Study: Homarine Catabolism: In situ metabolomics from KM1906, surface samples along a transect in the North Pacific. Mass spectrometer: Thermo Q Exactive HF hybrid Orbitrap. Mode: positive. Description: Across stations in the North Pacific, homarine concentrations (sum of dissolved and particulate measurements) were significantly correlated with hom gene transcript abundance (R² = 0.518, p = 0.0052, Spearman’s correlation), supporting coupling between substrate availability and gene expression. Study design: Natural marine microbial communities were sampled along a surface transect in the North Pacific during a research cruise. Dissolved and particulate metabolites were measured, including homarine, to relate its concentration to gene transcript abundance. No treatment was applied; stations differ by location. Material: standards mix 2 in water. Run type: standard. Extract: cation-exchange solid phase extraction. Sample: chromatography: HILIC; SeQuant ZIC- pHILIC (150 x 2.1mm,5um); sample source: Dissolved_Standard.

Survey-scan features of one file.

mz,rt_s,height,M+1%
112.087,317,2.5e4,-
190.126,317,2.3e4,-
221.059,318,4.3e4,-
340.133,319,2.3e4,-
105.045,320,3.8e4,-
147.055,320,2.1e4,-
179.064,320,2.0e4,-
163.061,322,4.4e4,-
253.023,323,4.8e4,-
68.050,323,2.6e4,-
147.080,323,2.2e4,-
213.090,324,1.2e5,-
402.097,324,5.6e4,-
98.060,324,3.5e4,-
128.107,324,2.3e4,-
251.991,325,6.0e4,-
493.017,325,5.1e4,-
423.084,325,4.7e4,-
78.034,325,3.7e4,-
416.978,325,2.8e4,-
428.276,325,2.0e4,-
424.079,326,1.1e5,-
141.113,326,8.6e4,-
470.232,326,4.4e4,-
401.102,326,4.0e4,-
493.327,326,2.6e4,-
88.022,326,2.3e4,-
448.158,326,2.1e4,-
482.085,326,2.1e4,-
357.040,326,4.5e4,-
193.134,326,2.2e4,-
258.148,327,6.2e4,-
162.055,327,2.4e4,-
302.305,327,2.2e4,-
298.097,328,9.0e4,-
302.991,328,5.1e4,-
314.147,328,2.1e4,-
97.065,328,2.1e4,-
401.004,330,1.3e5,-
65.027,330,2.6e4,-
106.029,331,4.5e4,-
192.010,331,3.0e4,-
185.059,332,4.3e4,-
198.128,332,3.2e4,-
176.071,332,2.4e4,-
359.988,332,2.1e4,-
374.066,332,2.0e4,-
191.018,333,2.7e4,-
126.434,333,2.4e4,-
82.066,334,6.9e4,-
231.041,334,3.2e4,-
168.033,335,1.5e5,-
447.155,335,9.8e4,-
235.072,335,7.5e4,-
105.045,335,5.2e4,-
234.185,335,4.4e4,-
155.081,335,4.3e4,-
184.119,335,2.9e4,-
425.267,335,2.7e4,-
338.149,335,2.4e4,-
80.050,336,1.2e5,-
421.105,336,7.1e4,-
315.073,336,5.9e4,-
120.056,336,5.5e4,-
107.061,336,5.5e4,-
216.095,336,3.9e4,-
106.065,336,3.9e4,-
97.051,336,3.5e4,-
149.060,336,2.6e4,-
140.143,336,2.6e4,-
137.057,336,2.6e4,-
123.056,336,1.5e5,-
84.056,336,3.7e4,-
171.124,336,3.7e4,-
150.066,336,3.6e4,-
293.078,336,3.3e4,-
73.085,336,2.8e4,-
379.022,337,8.4e4,-
463.401,337,5.6e4,-
227.970,337,3.7e4,-
134.118,337,3.2e4,-
187.071,337,3.1e4,-
159.030,337,2.4e4,-
165.114,338,1.0e5,-
128.073,338,6.2e4,-
126.434,338,3.9e4,-
213.160,338,3.7e4,-
256.165,338,3.7e4,-
183.160,338,3.0e4,-
75.094,338,2.3e4,-
493.327,338,2.2e4,-
104.107,338,2.0e4,-
84.058,339,3.3e4,-
140.107,339,3.3e4,-
148.004,339,3.2e4,-
144.081,339,2.7e4,-
274.274,340,9.2e4,-
358.201,340,5.3e4,-
434.084,340,4.9e4,-
228.232,340,4.7e4,-
